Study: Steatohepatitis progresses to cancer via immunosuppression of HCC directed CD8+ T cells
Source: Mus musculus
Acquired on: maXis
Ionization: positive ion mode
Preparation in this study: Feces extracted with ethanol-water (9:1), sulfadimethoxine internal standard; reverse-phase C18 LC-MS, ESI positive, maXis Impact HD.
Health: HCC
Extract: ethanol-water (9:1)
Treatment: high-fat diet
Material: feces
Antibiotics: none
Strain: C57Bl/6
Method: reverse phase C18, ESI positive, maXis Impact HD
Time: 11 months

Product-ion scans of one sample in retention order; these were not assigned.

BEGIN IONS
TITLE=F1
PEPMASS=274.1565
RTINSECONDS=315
97.1023 14
107.0468 14
113.9634 15
121.0996 15
133.0970 13
145.0999 19
151.0703 17
165.0939 15
171.0837 15
173.0316 14
179.0897 13
195.0873 13
197.1090 13
209.1221 23
212.1147 17
215.1196 53
218.1236 12
220.0163 13
223.1101 12
224.1348 21
227.0368 11
233.1298 100
235.0948 13
238.1543 22
242.1334 25
245.1359 30
250.1243 13
255.1447 18
256.1547 13
262.1595 17
263.1468 23
264.1480 20
270.1629 12
272.1518 21
END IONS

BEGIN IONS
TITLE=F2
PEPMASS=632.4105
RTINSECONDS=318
107.0843 20
142.0283 16
159.1184 25
181.1168 17
207.1189 16
214.0988 17
221.1565 17
233.0721 18
235.1278 16
259.1938 16
260.1595 16
314.1384 17
337.2557 18
355.2672 77
356.2670 25
362.1998 21
373.2776 30
391.2831 28
407.7712 18
429.2312 71
430.7127 25
447.2363 48
448.2502 42
466.2521 34
481.1364 17
499.3434 19
537.3273 19
563.2873 17
575.1752 19
586.3578 27
614.9042 16
623.3371 18
630.2210 26
630.3527 21
630.3888 17
632.4020 100
END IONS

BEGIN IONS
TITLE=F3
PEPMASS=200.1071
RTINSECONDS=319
128.9505 4
134.8849 2
134.9037 4
154.9593 6
156.9650 3
183.0926 3
185.0907 6
186.0883 4
187.0939 8
196.0687 4
200.1084 100
END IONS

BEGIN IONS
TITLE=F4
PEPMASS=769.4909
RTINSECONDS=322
133.0987 3
137.1348 2
145.1012 3
159.1188 2
163.1140 4
165.1272 2
173.1300 4
184.0868 3
191.1446 2
195.1405 3
213.1665 2
215.1434 4
261.2217 2
277.2162 3
278.2123 2
279.2321 100
280.2355 29
281.2315 2
353.2511 3
355.2619 14
356.2689 6
371.2584 4
373.2712 10
374.2806 3
391.2828 12
407.2800 4
473.2284 2
671.0301 2
END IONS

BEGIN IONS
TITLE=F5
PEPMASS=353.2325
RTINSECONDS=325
91.0530 4
105.0676 3
122.0653 3
131.0890 3
133.1023 3
136.0822 3
145.0998 5
155.0887 5
166.1377 3
169.1074 3
169.1371 3
177.1260 5
186.1503 3
186.9005 3
196.0859 3
203.1476 3
206.1568 5
225.1575 6
227.1724 4
232.1347 3
256.1617 5
263.2366 3
271.1196 5
273.1843 5
278.0452 3
279.1653 4
288.9577 3
294.2261 3
297.1194 3
299.2209 3
307.1672 3
314.6682 3
333.2158 4
335.2188 6
351.2162 12
353.2272 100
END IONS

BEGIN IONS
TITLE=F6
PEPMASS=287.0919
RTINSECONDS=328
113.0582 5
119.0498 12
123.0456 4
124.0145 4
139.0782 3
147.0446 28
155.0833 3
156.0835 4
165.0551 3
167.0341 65
177.1290 7
185.0956 4
186.2264 3
196.0913 4
207.1230 5
211.1440 4
218.1234 5
220.0581 4
224.1301 4
225.1833 3
229.0837 5
233.0828 3
233.1362 5
245.1368 4
248.1094 4
254.0567 3
254.1440 4
255.2063 5
265.1348 4
269.1532 4
271.1494 4
272.1510 4
273.1795 5
273.3215 4
285.2835 3
287.0925 100
END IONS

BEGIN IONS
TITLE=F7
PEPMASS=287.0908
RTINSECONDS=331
119.0536 9
123.0411 5
124.9457 6
129.0718 6
141.0619 7
147.0433 43
148.0471 12
153.1264 6
155.0030 8
155.0554 9
161.1289 7
167.0344 51
170.0653 6
171.0609 6
171.1090 9
172.0781 5
182.1542 7
190.0920 8
190.9566 5
213.1204 5
217.1566 8
226.2128 8
226.9595 8
233.1333 5
240.1872 7
242.1413 17
245.0810 5
245.1478 18
255.2117 6
261.8439 6
263.1526 6
264.9266 6
267.0905 5
283.1598 6
285.2911 7
287.0867 100
END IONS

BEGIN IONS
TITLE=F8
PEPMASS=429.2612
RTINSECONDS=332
99.0812 7
126.9082 6
147.1194 14
149.1355 9
160.0561 13
165.1301 11
169.1061 8
177.1250 9
187.1045 7
189.0897 6
199.1424 8
205.0969 7
207.1330 6
227.1380 7
229.0128 7
243.1715 7
262.2098 7
285.2001 7
355.2594 12
356.2195 7
356.2630 8
358.1820 7
363.2525 7
367.1840 8
374.2825 12
391.2404 7
410.2612 10
411.2852 15
412.2223 7
414.3091 8
416.7023 7
419.2713 16
427.2145 19
427.3147 11
427.7600 7
429.2635 100
END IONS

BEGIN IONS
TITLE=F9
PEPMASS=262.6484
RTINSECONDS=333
127.0798 14
148.0820 15
155.0857 16
159.0343 12
159.0564 13
167.1051 12
169.0665 13
174.0992 14
177.0776 12
183.0858 69
185.0547 14
191.1020 21
197.0842 19
203.0607 17
207.1335 12
209.0500 13
209.1131 12
211.0589 12
211.1390 14
215.1190 31
215.1401 21
217.0829 15
224.0910 22
224.1261 96
229.0730 28
233.1317 35
241.1296 14
242.1372 100
244.1192 22
245.1608 13
247.1041 13
251.1203 14
251.1432 13
254.1427 25
259.1343 25
261.1305 17
END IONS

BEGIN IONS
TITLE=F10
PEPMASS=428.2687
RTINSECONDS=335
119.0879 3
133.1023 4
143.0785 3
145.0994 8
147.1160 6
159.1181 7
160.1166 3
161.1321 3
173.1320 3
183.1162 3
185.1330 7
199.1469 6
213.1664 8
239.1785 5
245.1558 8
247.1709 4
259.1682 6
261.1849 3
337.2499 6
355.2625 100
356.2648 27
357.2729 3
373.2739 47
374.2755 23
391.2832 8
393.2101 10
401.2531 7
401.7582 4
410.2621 12
410.7608 3
411.2213 24
412.2274 5
419.2563 7
419.7581 5
426.3186 9
428.2672 27
END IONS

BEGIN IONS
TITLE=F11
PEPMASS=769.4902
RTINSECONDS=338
119.0863 3
131.0907 2
147.1152 2
159.1182 3
171.1163 4
173.1331 2
183.1185 2
185.1299 3
201.1575 3
205.1227 2
211.1514 2
213.1358 2
221.1533 2
227.1465 3
227.1798 2
231.1716 2
245.1554 5
247.1681 7
255.2134 3
273.1786 2
279.2324 37
280.2354 8
300.2114 2
319.2451 4
337.2545 6
355.2634 99
356.2658 30
357.2653 5
363.2609 2
373.2733 100
374.2786 33
375.2810 2
391.2785 9
392.2877 4
751.4791 2
769.4932 3
END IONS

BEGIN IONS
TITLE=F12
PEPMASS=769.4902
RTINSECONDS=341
171.1142 3
177.1299 2
199.1484 2
213.1637 5
227.1802 3
239.1784 2
241.1904 2
245.1519 7
254.2039 2
259.1661 3
279.2321 30
280.2405 5
337.2534 6
355.2635 72
356.2680 24
357.2677 3
373.2722 100
374.2761 28
375.2801 6
389.2680 4
391.2809 13
392.2834 4
409.2941 5
751.4793 5
766.4111 2
769.4870 6
END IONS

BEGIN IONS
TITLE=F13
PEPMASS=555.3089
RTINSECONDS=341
85.0269 5
109.1021 2
130.0876 6
131.0697 13
157.1249 2
161.1330 2
164.0389 3
175.1398 2
182.1526 2
187.0762 2
189.1595 2
204.1859 2
249.2444 2
255.1611 2
274.1075 5
277.1955 3
279.0615 2
285.0747 3
286.0834 2
293.2077 2
333.2031 10
394.2859 2
420.1965 2
446.2491 2
455.3049 3
496.3429 2
498.2882 2
519.3068 3
534.3220 2
535.2762 3
539.2258 2
552.3404 6
553.2741 4
553.3444 5
553.6358 2
555.3081 100
END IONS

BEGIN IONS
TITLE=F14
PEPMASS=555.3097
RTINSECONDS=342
85.0270 7
110.0714 4
119.0827 5
121.0974 4
130.0533 5
130.0868 9
131.0727 10
133.1033 4
137.0476 4
147.1162 3
149.1293 5
171.1227 5
175.1325 4
183.1143 5
189.1628 7
203.1781 4
223.1216 3
274.1093 9
293.1932 5
309.1488 3
333.2107 8
355.2644 5
357.2797 5
363.2374 4
373.2710 6
394.2975 6
395.2191 6
410.7562 4
455.3035 9
456.3130 6
540.4003 5
552.2957 7
552.3263 11
553.2989 5
553.3657 7
555.3099 100
END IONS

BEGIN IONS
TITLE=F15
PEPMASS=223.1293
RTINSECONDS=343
95.0493 61
122.1046 63
137.0607 32
147.1259 61
177.1356 100
179.1278 59
193.1683 68
205.1566 73
END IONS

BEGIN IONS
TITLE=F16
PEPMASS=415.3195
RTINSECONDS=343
111.0842 10
118.0834 8
119.0843 13
122.0297 12
129.0634 10
130.0809 7
131.0845 9
137.1339 8
156.0831 8
159.1181 14
161.1331 23
173.1340 7
181.0945 8
185.1260 10
189.1073 7
197.1324 11
198.1415 8
199.1459 9
202.1807 9
215.1812 12
226.1443 8
227.1376 8
229.1411 11
282.2383 7
297.2465 13
318.2188 8
319.2400 11
333.2059 13
357.2756 14
365.2682 8
395.2137 8
396.2668 8
397.3110 100
398.3109 49
413.2175 9
413.2680 21
END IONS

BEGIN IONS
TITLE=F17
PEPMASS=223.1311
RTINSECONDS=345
107.0874 43
135.0431 30
135.1135 37
146.1122 41
149.0943 26
161.1347 24
177.0898 33
183.0889 43
205.1560 42
205.1842 36
210.0882 100
214.1308 38
217.0678 24
221.1070 47
END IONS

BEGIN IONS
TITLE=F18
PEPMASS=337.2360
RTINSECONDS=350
81.0700 21
99.0831 14
107.0517 15
124.0935 10
142.9949 12
147.1180 11
173.1315 12
175.1489 19
180.0986 11
189.1596 12
198.1412 11
217.1222 21
225.0764 12
225.1575 12
237.0979 15
242.0712 12
249.1676 19
251.1502 16
255.2017 12
260.2133 14
262.3259 16
282.2211 14
292.1659 23
293.2026 15
294.2306 11
298.1445 13
299.1983 27
304.1387 12
304.1925 12
315.1605 13
317.2116 31
317.2445 11
332.8984 16
335.1513 11
335.2227 29
337.2312 100
END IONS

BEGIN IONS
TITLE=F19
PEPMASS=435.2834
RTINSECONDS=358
107.0482 6
121.0413 9
134.0583 6
136.0603 7
137.0448 52
139.0503 28
139.0774 6
147.1186 7
158.0998 8
165.1285 10
184.1276 8
212.0574 8
217.1398 10
259.1750 6
262.1605 6
274.1956 6
282.1942 5
285.0755 6
287.1694 6
293.2226 7
343.2208 5
367.2312 5
377.2151 6
382.2611 6
383.1306 7
415.2709 18
415.3153 9
416.3162 5
417.2326 6
417.2871 7
425.2826 7
427.7468 5
433.2527 6
433.2899 22
433.3294 8
435.2842 100
END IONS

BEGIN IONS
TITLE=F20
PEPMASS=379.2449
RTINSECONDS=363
105.0673 11
111.0790 12
117.0590 12
143.8320 11
156.0926 9
160.0654 9
192.1541 9
205.0982 9
206.1170 9
207.0937 10
207.1926 12
220.1839 9
221.1851 10
224.2390 12
243.2089 11
244.2157 12
251.1682 11
256.1726 10
276.2266 11
277.2187 9
287.0784 9
311.1884 13
313.1985 12
315.2187 15
319.2239 9
329.2134 10
336.2030 9
357.2001 17
359.1307 12
359.2883 11
360.2144 12
361.2311 9
368.2686 9
377.2339 47
377.3153 30
379.2428 100
END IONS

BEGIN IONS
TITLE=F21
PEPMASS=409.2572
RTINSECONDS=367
85.0630 6
93.0726 10
115.0788 8
118.0846 16
121.1016 12
125.0937 7
132.0930 7
144.0982 13
153.0573 11
157.1037 7
177.1262 7
201.1656 8
221.1413 21
225.0856 8
229.1577 8
251.1997 8
271.2278 17
283.1522 7
303.2361 8
322.2442 9
326.2227 7
344.1052 11
353.2382 7
353.2757 7
357.2695 13
371.2404 10
375.2133 10
391.1989 9
392.2781 10
393.1824 8
393.2307 11
398.7995 8
401.7789 7
407.2034 11
407.2625 18
409.2578 100
END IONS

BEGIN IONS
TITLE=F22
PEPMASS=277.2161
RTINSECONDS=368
79.0529 28
83.0858 34
93.0705 31
143.0547 38
147.1138 66
149.1259 29
154.1210 31
170.0755 61
171.0341 20
183.0818 41
185.0264 27
187.1471 24
189.0436 22
191.0871 28
195.0689 22
206.1157 36
215.0592 23
215.1758 28
219.1680 29
222.1469 25
225.1367 100
231.1791 25
234.1372 32
235.8621 20
236.8980 21
237.1424 32
241.0894 21
248.1405 23
249.0741 27
253.1491 31
258.2211 23
263.1452 21
266.1606 39
267.1244 31
272.0190 23
END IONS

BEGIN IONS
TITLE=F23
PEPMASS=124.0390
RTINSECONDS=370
123.0525 4
124.0400 100
124.0885 47
END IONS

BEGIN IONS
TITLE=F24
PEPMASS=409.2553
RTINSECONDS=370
109.0769 6
111.0715 6
131.0853 12
147.0775 5
161.1022 6
163.1548 6
164.1129 7
177.1658 6
179.0936 5
181.0703 5
181.1174 9
191.1405 5
195.1362 5
199.1046 5
211.1490 8
219.0688 5
228.0954 6
277.2233 7
295.2339 10
325.6722 5
337.3015 6
339.2109 7
351.2119 6
357.2416 7
359.3041 5
363.2440 5
373.2341 5
373.2725 5
384.2156 6
385.2373 5
389.2668 10
390.2685 8
401.3119 5
407.2030 8
407.2851 6
409.2559 100
END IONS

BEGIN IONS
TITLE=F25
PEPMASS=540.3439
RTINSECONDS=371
84.0841 7
121.1054 12
134.0712 6
135.1019 5
142.0266 100
153.1277 5
161.1312 10
175.1482 10
185.1066 5
203.1810 6
223.1698 11
237.1610 5
238.1874 5
257.2243 8
270.1514 6
279.2258 5
282.0773 5
301.2151 6
311.2388 6
395.1725 5
399.3226 23
400.3200 6
408.6766 5
469.3290 6
472.7472 6
485.3344 8
498.4825 8
506.3274 5
520.3275 7
521.3190 5
522.2524 6
537.1795 7
537.2174 5
537.2767 6
537.3333 19
538.3467 7
END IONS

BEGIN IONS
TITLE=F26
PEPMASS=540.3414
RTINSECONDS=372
119.0865 7
141.0982 7
142.0264 100
143.1066 7
151.1104 12
175.1433 10
181.0978 8
215.1806 10
239.1723 8
249.1890 7
260.1526 12
279.2443 6
281.1735 11
289.1987 7
303.2167 7
349.2326 7
357.2910 9
386.2824 6
391.6728 8
399.3249 24
400.3309 14
420.2644 7
498.4975 16
506.5988 9
507.4906 11
517.2700 7
519.3326 10
520.3295 7
520.3587 7
525.3329 7
537.2587 9
537.3389 26
538.2381 7
538.2767 9
538.3344 15
538.3898 7
END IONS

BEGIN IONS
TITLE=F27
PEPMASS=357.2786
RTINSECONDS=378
81.0721 11
82.0712 11
97.0990 15
107.0881 16
117.0690 11
119.0884 10
121.1038 16
123.1150 17
135.1171 20
145.1061 16
149.1329 19
160.0784 11
161.1311 35
162.1411 17
163.1119 17
169.1226 15
174.8935 12
175.1481 16
181.1225 18
189.1656 23
189.9281 10
215.1775 18
220.1794 10
245.2202 10
247.1652 17
263.2437 13
265.2479 17
266.0386 10
275.2028 17
279.1552 12
295.2318 12
321.2927 10
339.6509 10
340.2560 10
355.2596 34
357.2737 100
END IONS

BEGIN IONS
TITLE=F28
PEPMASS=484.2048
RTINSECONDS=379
109.1030 6
147.0922 4
181.0521 4
192.9563 4
209.1104 4
213.0785 4
219.0652 4
229.0703 6
243.0933 4
247.0819 5
265.1081 4
271.1076 5
277.2138 5
279.2330 7
287.1563 5
289.1369 4
299.2147 4
307.0933 4
319.1758 4
333.1764 7
335.0155 4
335.1876 9
336.1793 4
351.1833 8
356.2516 4
379.1118 11
379.2137 7
397.2242 15
427.2943 4
443.1770 13
444.2088 4
461.1892 100
462.1942 13
463.1952 7
463.3421 4
479.1997 16
END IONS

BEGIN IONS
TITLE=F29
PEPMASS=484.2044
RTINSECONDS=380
109.1046 6
149.1311 4
158.1167 4
173.0743 4
195.0886 4
223.0648 5
247.0871 14
251.0998 4
261.0448 7
269.1064 9
271.1188 4
279.2291 4
286.1037 4
297.0729 12
297.1320 5
307.0854 4
308.0365 4
315.0688 4
335.1917 5
353.1998 12
367.1729 5
369.1909 6
377.0974 4
379.1092 6
379.2176 14
380.2180 4
397.2189 13
415.1390 6
443.1772 9
444.1925 4
445.3323 4
461.1854 100
462.1895 23
479.1996 22
481.3710 4
482.3704 5
END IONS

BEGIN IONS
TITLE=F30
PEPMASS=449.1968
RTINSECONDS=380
75.0078 6
81.0701 8
95.0850 6
127.1153 6
128.0607 7
129.0719 5
135.1172 9
175.0668 6
195.1453 6
215.1837 6
217.1969 6
226.1895 9
239.1685 9
250.2664 7
263.1817 7
277.2138 7
291.9796 6
307.1757 7
309.2541 7
324.2167 7
339.1933 5
346.2476 7
351.2963 13
379.2291 8
385.2300 17
402.1930 7
403.2671 6
412.2678 8
430.2956 6
433.2979 7
440.8156 5
446.2936 8
447.2159 7
447.2730 9
447.3058 6
449.1933 100
END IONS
